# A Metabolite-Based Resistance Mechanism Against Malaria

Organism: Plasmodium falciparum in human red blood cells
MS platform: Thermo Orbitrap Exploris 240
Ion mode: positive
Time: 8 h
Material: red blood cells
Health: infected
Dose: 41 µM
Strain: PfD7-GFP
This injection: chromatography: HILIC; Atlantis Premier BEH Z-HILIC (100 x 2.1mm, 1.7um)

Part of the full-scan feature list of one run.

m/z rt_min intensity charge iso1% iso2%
721.3341 1.00 1.6e5 - - -
852.4729 1.00 1.4e5 - - -
225.1264 1.00 1.0e5 - - -
851.9712 1.00 9.5e4 3 124 -
151.0349 1.00 8.9e4 - - -
841.7219 1.00 7.6e4 - - -
156.1128 1.00 6.8e4 - - -
151.0962 1.01 5.0e5 - - -
890.9402 1.01 4.6e5 - - -
173.0781 1.01 3.3e5 - - -
757.1505 1.01 2.9e5 - - -
261.1112 1.01 2.8e5 - - -
891.0000 1.01 2.6e5 - - -
757.5510 1.01 2.2e5 - - -
759.4516 1.01 1.9e5 - - -
168.1228 1.01 1.5e5 - - -
277.0850 1.01 1.4e5 - - -
90.0911 1.01 1.4e5 - - -
189.0520 1.01 1.4e5 - - -
840.5550 1.01 1.3e5 - - -
195.1282 1.01 8.1e4 - - -
299.1864 1.01 7.8e4 - - -
118.0860 1.03 2.9e5 - - -
328.2132 1.03 1.5e5 - - -
183.0842 1.03 1.4e5 - - -
151.0581 1.03 8.6e4 - - -
284.1871 1.04 4.8e5 1 12 -
283.1906 1.04 1.1e5 - - -
74.0599 1.04 8.5e4 - - -
302.1958 1.06 9.3e4 - - -
196.1540 1.09 1.7e5 - - -
80.0492 1.10 2.2e5 - - -
388.3163 1.10 6.9e4 - - -
97.0394 1.12 2.0e5 - - -
151.0962 1.15 4.1e5 - - -
240.1610 1.17 9.7e4 - - -
139.1227 1.20 2.0e5 1 11 -
376.3245 1.20 6.7e4 - - -
88.0755 1.21 2.8e5 - - -
113.1071 1.21 2.6e5 - - -
